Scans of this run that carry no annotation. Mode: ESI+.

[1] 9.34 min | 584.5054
- 80.951: 8
- 83.083: 5
- 139.071: 5
- 153.117: 6
- 158.964: 10
- 167.142: 6
- 188.104: 6
- 189.991: 5
- 199.174: 6
- 208.909: 7
- 222.855: 4
- 242.933: 5
- 243.942: 6
- 248.850: 4
- 252.874: 8
- 265.252: 12
- 282.285: 5
- 283.270: 21
- 284.118: 5
- 305.241: 5
- 311.297: 5
- 325.305: 4
- 333.271: 4
- 356.223: 5
- 369.778: 4
- 400.933: 7
- 420.781: 4
- 420.852: 5
- 445.176: 5
- 522.316: 7
- 580.009: 5
- 580.539: 5
- 581.449: 5
- 582.369: 23
- 582.866: 7
- 584.497: 100

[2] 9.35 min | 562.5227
- 90.975: 4
- 158.965: 8
- 226.953: 11
- 252.267: 9
- 253.270: 5
- 262.251: 5
- 264.269: 100
- 265.272: 17
- 266.274: 3
- 280.268: 3
- 282.277: 27
- 283.306: 2
- 310.312: 4
- 311.295: 5
- 352.805: 2
- 526.503: 11
- 527.503: 2
- 530.844: 2
- 544.411: 2
- 544.507: 69
- 545.514: 30
- 546.452: 2
- 546.522: 8
- 559.378: 5
- 559.451: 3
- 559.521: 7
- 559.852: 3
- 560.186: 2
- 560.380: 3
- 560.482: 2
- 560.524: 3

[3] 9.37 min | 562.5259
- 90.975: 7
- 95.087: 4
- 109.099: 4
- 158.970: 9
- 219.214: 4
- 226.953: 24
- 252.270: 13
- 262.253: 5
- 264.268: 100
- 265.249: 4
- 265.276: 18
- 266.271: 3
- 282.247: 4
- 282.278: 22
- 306.903: 4
- 309.325: 4
- 310.190: 4
- 310.306: 9
- 326.878: 3
- 333.281: 4
- 352.807: 4
- 396.963: 3
- 515.510: 5
- 523.041: 4
- 523.074: 4
- 526.504: 10
- 527.505: 5
- 544.431: 4
- 544.509: 92
- 545.512: 29
- 546.512: 11
- 559.249: 4
- 559.375: 14
- 559.508: 27
- 560.380: 4
- 560.517: 12

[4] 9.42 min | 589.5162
- 85.103: 7
- 97.103: 11
- 117.080: 9
- 121.098: 23
- 125.094: 10
- 177.167: 14
- 181.105: 10
- 182.894: 8
- 191.180: 11
- 193.154: 7
- 209.187: 9
- 216.918: 11
- 218.936: 11
- 245.219: 8
- 247.243: 20
- 252.124: 9
- 265.257: 29
- 307.148: 8
- 311.215: 8
- 311.296: 60
- 312.295: 29
- 313.275: 10
- 313.314: 9
- 329.169: 10
- 344.155: 8
- 348.412: 7
- 352.886: 11
- 365.266: 8
- 410.763: 7
- 478.501: 7
- 579.669: 7
- 585.369: 9
- 587.412: 7
- 587.499: 60
- 587.551: 91
- 589.520: 100

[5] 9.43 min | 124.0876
- 83.061: 4
- 115.962: 1
- 124.087: 100

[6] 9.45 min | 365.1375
- 90.977: 6
- 115.113: 6
- 123.040: 6
- 158.962: 16
- 184.889: 5
- 226.951: 18
- 226.973: 10
- 282.106: 6
- 347.185: 7
- 363.242: 6
- 365.139: 100

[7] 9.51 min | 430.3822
- 109.098: 13
- 121.067: 7
- 121.106: 8
- 127.119: 13
- 135.084: 9
- 151.154: 9
- 161.137: 12
- 163.115: 21
- 164.082: 14
- 164.113: 9
- 165.091: 100
- 166.101: 8
- 168.056: 10
- 177.131: 10
- 185.098: 5
- 185.131: 9
- 191.116: 12
- 205.118: 17
- 247.174: 12
- 261.187: 7
- 304.225: 9
- 322.250: 5
- 331.261: 7
- 388.303: 6
- 411.356: 5
- 414.304: 6
- 428.273: 7
- 428.370: 6
- 430.378: 60

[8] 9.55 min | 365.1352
- 82.949: 4
- 90.977: 8
- 123.081: 4
- 158.966: 8
- 207.055: 4
- 226.950: 19
- 253.928: 3
- 271.254: 4
- 277.147: 3
- 296.933: 3
- 298.863: 5
- 299.124: 3
- 304.164: 6
- 305.135: 3
- 319.138: 4
- 327.127: 3
- 349.193: 3
- 361.025: 3
- 365.138: 100

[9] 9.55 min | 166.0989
- 80.945: 5
- 84.047: 4
- 107.058: 5
- 124.087: 100
- 125.050: 6
- 125.083: 17
- 148.082: 4
- 150.092: 5
- 151.982: 4
- 166.097: 81

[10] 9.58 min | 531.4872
- 80.947: 4
- 90.977: 7
- 115.074: 7
- 127.963: 3
- 158.964: 21
- 184.889: 7
- 186.096: 6
- 208.978: 5
- 226.916: 6
- 226.951: 54
- 227.951: 6
- 230.989: 3
- 233.075: 7
- 263.131: 4
- 269.054: 4
- 292.962: 4
- 296.871: 4
- 359.829: 4
- 362.914: 4
- 404.983: 5
- 417.484: 3
- 465.007: 6
- 490.996: 4
- 528.409: 4
- 531.481: 100

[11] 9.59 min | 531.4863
- 80.938: 2
- 81.070: 2
- 82.943: 2
- 90.977: 8
- 106.966: 2
- 120.872: 2
- 158.962: 11
- 164.071: 2
- 177.076: 2
- 190.894: 3
- 200.951: 2
- 210.183: 2
- 211.147: 2
- 217.928: 2
- 226.951: 25
- 227.957: 3
- 230.006: 2
- 230.996: 2
- 236.058: 2
- 253.874: 2
- 258.899: 2
- 281.039: 2
- 289.049: 2
- 296.866: 2
- 352.804: 2
- 358.848: 2
- 363.053: 2
- 369.272: 2
- 413.263: 2
- 421.865: 2
- 437.964: 3
- 461.149: 2
- 491.452: 2
- 529.372: 3
- 529.554: 2
- 531.489: 100

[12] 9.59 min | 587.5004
- 80.949: 5
- 90.983: 6
- 150.976: 6
- 158.962: 5
- 164.074: 4
- 206.967: 5
- 216.924: 7
- 218.927: 8
- 226.949: 11
- 242.894: 4
- 252.871: 5
- 263.233: 5
- 265.248: 5
- 280.994: 4
- 284.821: 4
- 305.215: 6
- 309.328: 5
- 311.318: 4
- 327.232: 8
- 331.257: 11
- 335.166: 6
- 346.336: 4
- 352.909: 4
- 353.741: 5
- 420.881: 4
- 422.964: 4
- 455.368: 4
- 506.916: 5
- 519.262: 4
- 542.878: 4
- 549.405: 5
- 571.284: 4
- 584.397: 13
- 585.219: 4
- 585.424: 4
- 587.504: 100

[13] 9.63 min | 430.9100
- 90.978: 26
- 132.989: 7
- 158.960: 23
- 162.917: 7
- 165.101: 7
- 226.856: 4
- 226.952: 100
- 227.188: 4
- 227.958: 11
- 228.959: 8
- 230.002: 6
- 258.890: 5
- 273.159: 4
- 289.128: 5
- 307.151: 6
- 317.136: 5
- 353.159: 5
- 382.355: 6
- 383.341: 5
- 384.909: 4
- 428.301: 6
- 429.278: 17
- 429.370: 8

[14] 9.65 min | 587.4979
- 80.948: 2
- 147.113: 1
- 151.155: 2
- 179.177: 2
- 185.889: 2
- 216.922: 3
- 226.951: 8
- 232.999: 1
- 234.022: 2
- 245.237: 2
- 247.095: 2
- 248.905: 1
- 256.969: 2
- 264.272: 4
- 265.273: 2
- 282.285: 3
- 286.993: 2
- 300.120: 1
- 300.815: 2
- 303.196: 2
- 312.160: 2
- 326.880: 1
- 331.237: 3
- 331.262: 5
- 352.901: 6
- 384.860: 1
- 403.242: 2
- 519.965: 1
- 568.451: 1
- 570.522: 4
- 571.526: 4
- 584.394: 2
- 584.472: 6
- 585.454: 5
- 585.574: 2
- 587.501: 100

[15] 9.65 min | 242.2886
- 107.967: 10
- 128.955: 4
- 135.074: 4
- 140.922: 7
- 192.880: 5
- 198.946: 6
- 201.106: 5
- 242.285: 100

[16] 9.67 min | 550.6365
- 80.947: 79
- 90.981: 37
- 126.027: 50
- 142.933: 50
- 145.111: 59
- 148.936: 45
- 149.063: 37
- 176.071: 54
- 217.929: 41
- 218.920: 39
- 218.985: 59
- 226.954: 61
- 251.005: 39
- 275.073: 45
- 282.275: 37
- 284.827: 37
- 287.041: 36
- 295.891: 39
- 298.345: 100
- 316.971: 54
- 322.966: 45
- 341.054: 45
- 359.033: 36
- 381.199: 46
- 384.964: 48
- 416.121: 46
- 418.966: 36
- 480.734: 46
- 481.263: 46
- 482.218: 45
- 490.414: 39
- 515.122: 43
- 527.275: 50
- 534.541: 71
- 547.345: 64
- 548.669: 41

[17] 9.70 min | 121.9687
- 121.967: 100
- 122.073: 13

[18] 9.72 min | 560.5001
- 82.945: 3
- 85.103: 3
- 90.976: 2
- 123.115: 5
- 139.133: 3
- 158.962: 9
- 159.969: 3
- 186.167: 4
- 199.248: 4
- 211.078: 2
- 224.060: 4
- 226.948: 13
- 244.111: 4
- 245.214: 6
- 263.246: 6
- 264.243: 3
- 284.814: 2
- 316.005: 4
- 326.876: 2
- 333.339: 3
- 356.148: 4
- 394.079: 3
- 411.758: 4
- 445.245: 2
- 450.974: 2
- 491.026: 2
- 520.957: 2
- 546.516: 3
- 556.176: 2
- 557.297: 2
- 557.376: 3
- 557.464: 5
- 557.518: 2
- 557.581: 3
- 558.294: 2
- 560.505: 100

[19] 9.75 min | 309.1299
- 108.991: 7
- 147.091: 5
- 164.118: 10
- 172.979: 14
- 174.936: 9
- 176.032: 6
- 227.200: 6
- 242.909: 9
- 253.136: 10
- 289.099: 11
- 291.221: 6
- 292.182: 5
- 307.155: 12
- 309.134: 100

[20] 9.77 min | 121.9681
- 80.940: 10
- 105.068: 8
- 121.965: 100

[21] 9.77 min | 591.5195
- 111.120: 7
- 130.973: 9
- 143.110: 9
- 157.123: 13
- 185.156: 8
- 206.137: 11
- 213.189: 9
- 219.100: 7
- 226.957: 9
- 227.207: 9
- 229.043: 7
- 245.230: 23
- 246.221: 11
- 252.874: 9
- 253.217: 7
- 263.236: 45
- 264.253: 9
- 294.968: 10
- 309.280: 8
- 310.290: 7
- 332.267: 14
- 388.812: 7
- 413.202: 7
- 413.744: 9
- 420.892: 8
- 517.394: 7
- 588.171: 8
- 588.443: 8
- 588.506: 100
- 588.552: 44
- 588.892: 14
- 589.255: 12
- 589.294: 8
- 589.363: 23
- 589.510: 29
- 589.565: 14

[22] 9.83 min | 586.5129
- 90.973: 16
- 121.076: 7
- 133.096: 8
- 133.979: 11
- 135.120: 6
- 148.974: 7
- 149.021: 8
- 175.111: 6
- 179.095: 6
- 198.091: 7
- 211.122: 5
- 222.912: 5
- 226.934: 6
- 227.958: 5
- 247.023: 5
- 263.944: 6
- 282.274: 7
- 284.151: 7
- 299.129: 6
- 299.163: 8
- 305.250: 10
- 311.308: 5
- 313.198: 5
- 354.859: 6
- 377.022: 9
- 393.968: 6
- 499.972: 8
- 521.262: 5
- 546.967: 5
- 572.035: 5
- 583.247: 6
- 583.292: 5
- 584.219: 9
- 584.338: 8
- 584.496: 6
- 586.518: 100

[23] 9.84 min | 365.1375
- 158.958: 10
- 226.949: 7
- 243.102: 4
- 251.124: 3
- 277.140: 5
- 363.167: 4
- 365.134: 100

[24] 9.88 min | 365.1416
- 80.948: 10
- 90.977: 42
- 142.158: 19
- 147.003: 16
- 158.961: 78
- 184.889: 9
- 195.968: 13
- 221.018: 10
- 226.924: 9
- 226.953: 100
- 237.106: 9
- 247.127: 10
- 252.873: 12
- 281.009: 16
- 293.135: 9
- 294.961: 23
- 294.991: 9
- 298.135: 10
- 306.882: 11
- 307.148: 12
- 320.856: 9
- 363.177: 10
- 363.339: 11

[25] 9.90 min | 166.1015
- 80.948: 4
- 83.021: 4
- 122.071: 2
- 124.087: 68
- 125.067: 3
- 126.061: 3
- 126.103: 3
- 139.093: 2
- 148.087: 6
- 166.098: 100

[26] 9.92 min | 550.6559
- 107.986: 16
- 145.054: 31
- 263.129: 12
- 282.282: 16
- 283.252: 11
- 284.232: 17
- 296.334: 24
- 298.347: 100
- 299.352: 27
- 300.363: 11
- 325.316: 18
- 367.204: 14
- 481.012: 20
- 513.096: 12
- 547.340: 14
- 547.400: 20
- 547.623: 15
- 548.021: 11
- 548.476: 20
- 548.753: 12

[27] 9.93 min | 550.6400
- 183.105: 14
- 253.119: 9
- 264.265: 27
- 295.366: 13
- 296.252: 12
- 296.346: 12
- 298.344: 100
- 299.353: 28
- 320.339: 10
- 337.204: 11
- 377.161: 11
- 452.949: 10
- 496.117: 17
- 534.514: 18
- 542.928: 14
- 545.366: 9
- 547.312: 16
- 548.624: 15

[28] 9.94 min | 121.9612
- 95.060: 6
- 121.965: 100

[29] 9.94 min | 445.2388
- 107.969: 11
- 158.964: 7
- 216.925: 9
- 233.200: 7
- 270.227: 9
- 275.109: 11
- 305.135: 8
- 312.085: 6
- 321.215: 10
- 346.118: 5
- 357.178: 11
- 359.949: 7
- 376.964: 10
- 377.243: 6
- 398.952: 5
- 399.226: 6
- 419.974: 7
- 443.059: 9
- 443.337: 76
- 445.238: 100

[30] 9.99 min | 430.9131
- 90.978: 16
- 91.982: 4
- 106.965: 3
- 112.075: 8
- 133.974: 4
- 158.960: 7
- 163.108: 3
- 186.103: 3
- 215.138: 3
- 226.911: 4
- 226.950: 100
- 233.075: 4
- 362.015: 3
- 362.928: 5
- 363.186: 5
- 365.053: 4
- 389.243: 4
- 427.188: 5
- 428.247: 9
- 428.296: 4
- 428.369: 3
- 429.155: 5
- 429.281: 16
- 429.323: 17
- 429.363: 4

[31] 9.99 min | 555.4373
- 81.031: 2
- 184.890: 2
- 216.905: 2
- 223.102: 3
- 226.953: 2
- 273.145: 2
- 273.181: 35
- 274.181: 13
- 276.268: 2
- 280.986: 2
- 284.820: 3
- 284.913: 2
- 299.196: 6
- 301.002: 2
- 319.167: 3
- 327.187: 2
- 327.225: 33
- 328.181: 2
- 328.227: 11
- 362.257: 2
- 386.978: 3
- 420.855: 2
- 457.417: 2
- 467.193: 3
- 501.299: 2
- 508.015: 3
- 535.534: 2
- 551.629: 5
- 552.483: 2
- 552.639: 9
- 553.253: 3
- 553.346: 8
- 553.641: 3
- 553.738: 3
- 553.862: 2
- 555.440: 100

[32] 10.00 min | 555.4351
- 90.969: 2
- 107.089: 2
- 123.044: 2
- 163.075: 2
- 174.993: 3
- 177.127: 2
- 216.920: 2
- 265.276: 2
- 272.037: 2
- 273.180: 30
- 274.173: 2
- 278.282: 2
- 298.300: 2
- 299.200: 8
- 299.346: 2
- 302.207: 4
- 311.189: 2
- 313.199: 2
- 316.845: 2
- 323.257: 2
- 327.227: 45
- 328.180: 3
- 328.227: 10
- 329.188: 3
- 330.175: 2
- 351.884: 2
- 352.892: 2
- 353.021: 2
- 420.889: 2
- 431.425: 2
- 552.638: 11
- 553.332: 8
- 553.412: 3
- 553.523: 2
- 553.648: 2
- 555.438: 100

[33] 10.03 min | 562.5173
- 78.962: 1
- 158.960: 1
- 214.248: 2
- 217.099: 1
- 226.960: 2
- 258.821: 1
- 263.231: 1
- 266.257: 1
- 277.212: 2
- 305.259: 2
- 307.726: 1
- 349.769: 1
- 359.258: 2
- 370.293: 2
- 397.215: 2
- 457.256: 1
- 467.739: 1
- 478.999: 1
- 494.981: 2
- 520.986: 2
- 527.909: 2
- 536.035: 1
- 541.019: 1
- 559.169: 1
- 559.378: 6
- 559.464: 17
- 559.514: 10
- 560.068: 1
- 560.177: 2
- 560.391: 3
- 560.474: 8
- 560.519: 6
- 562.518: 100

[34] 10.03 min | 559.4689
- 207.117: 9
- 225.175: 9
- 226.951: 7
- 234.255: 7
- 234.973: 11
- 237.109: 6
- 254.980: 6
- 255.048: 8
- 259.052: 6
- 259.172: 8
- 273.184: 9
- 280.270: 9
- 300.203: 6
- 302.838: 9
- 330.844: 11
- 371.829: 12
- 389.065: 9
- 493.023: 10
- 515.318: 14
- 519.457: 9
- 543.035: 12
- 549.176: 9
- 556.394: 17
- 556.443: 24
- 556.550: 15
- 556.913: 14
- 557.372: 7
- 557.451: 14
- 557.513: 35
- 559.474: 100

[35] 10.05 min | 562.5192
- 83.087: 4
- 97.098: 5
- 120.986: 3
- 158.961: 13
- 164.146: 3
- 204.061: 4
- 216.922: 3
- 225.181: 4
- 226.916: 3
- 226.950: 6
- 238.109: 4
- 245.222: 3
- 263.241: 10
- 269.179: 4
- 283.104: 3
- 297.284: 3
- 308.255: 3
- 343.169: 3
- 369.006: 4
- 378.985: 4
- 397.235: 3
- 430.941: 4
- 431.067: 3
- 473.138: 5
- 493.086: 3
- 499.374: 4
- 519.832: 3
- 549.535: 3
- 559.337: 8
- 559.387: 17
- 559.476: 15
- 559.519: 22
- 560.389: 3
- 560.523: 17
- 560.791: 3
- 562.515: 100

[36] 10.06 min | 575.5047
- 77.016: 9
- 145.087: 12
- 252.876: 6
- 255.208: 11
- 268.934: 6
- 270.975: 6
- 306.892: 9
- 332.281: 8
- 351.006: 8
- 364.250: 6
- 371.126: 7
- 410.964: 7
- 436.952: 6
- 436.986: 10
- 491.788: 6
- 509.209: 6
- 527.095: 10
- 529.960: 6
- 533.010: 21
- 567.494: 7
- 572.225: 6
- 573.364: 7
- 573.444: 11
- 573.509: 6
- 575.498: 100

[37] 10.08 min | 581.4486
- 87.042: 20
- 121.102: 17
- 148.027: 18
- 153.045: 13
- 158.964: 22
- 184.874: 15
- 195.967: 20
- 226.955: 34
- 263.239: 12
- 270.280: 15
- 282.272: 13
- 283.271: 23
- 297.271: 15
- 298.344: 17
- 299.314: 15
- 301.134: 12
- 301.168: 20
- 301.211: 33
- 302.208: 20
- 311.917: 19
- 315.082: 12
- 325.210: 100
- 326.217: 18
- 327.220: 23
- 397.949: 17
- 410.848: 13
- 447.175: 21
- 515.023: 14
- 515.836: 13
- 575.603: 14
- 578.415: 18
- 578.581: 13
- 579.355: 38
- 579.625: 15
- 579.659: 15
- 581.455: 93

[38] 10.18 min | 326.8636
- 90.976: 100
- 91.006: 7
- 148.011: 14
- 158.964: 66
- 159.963: 4
- 190.967: 6
- 192.873: 4
- 197.074: 5
- 243.122: 4
- 257.000: 4
- 260.997: 3
- 281.909: 4
- 281.961: 4
- 282.983: 5
- 325.071: 4
- 325.148: 7
- 325.203: 5

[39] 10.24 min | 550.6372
- 80.949: 8
- 123.039: 12
- 137.999: 7
- 140.072: 9
- 226.948: 15
- 275.989: 9
- 294.249: 12
- 297.345: 9
- 298.347: 100
- 299.285: 9
- 299.347: 29
- 306.210: 7
- 335.304: 7
- 343.233: 10
- 370.171: 8
- 371.191: 12
- 409.193: 14
- 414.972: 8
- 418.992: 10
- 421.215: 9
- 427.260: 9
- 481.208: 10
- 502.423: 12
- 503.135: 9
- 518.492: 13
- 537.179: 7
- 546.846: 8
- 547.265: 10
- 547.305: 18
- 548.417: 10
- 548.590: 9

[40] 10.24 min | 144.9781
- 103.953: 2
- 121.966: 100
- 123.965: 6
- 131.962: 12
- 144.981: 28

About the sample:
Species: Homo sapiens
Instrument: impact
Method: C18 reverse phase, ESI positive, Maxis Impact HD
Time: day 18
Extract: ethanol-water (9:1)
Clinical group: healthy
Material: feces
Data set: Malawi Legume Study
Tags: Stool, metabolomics
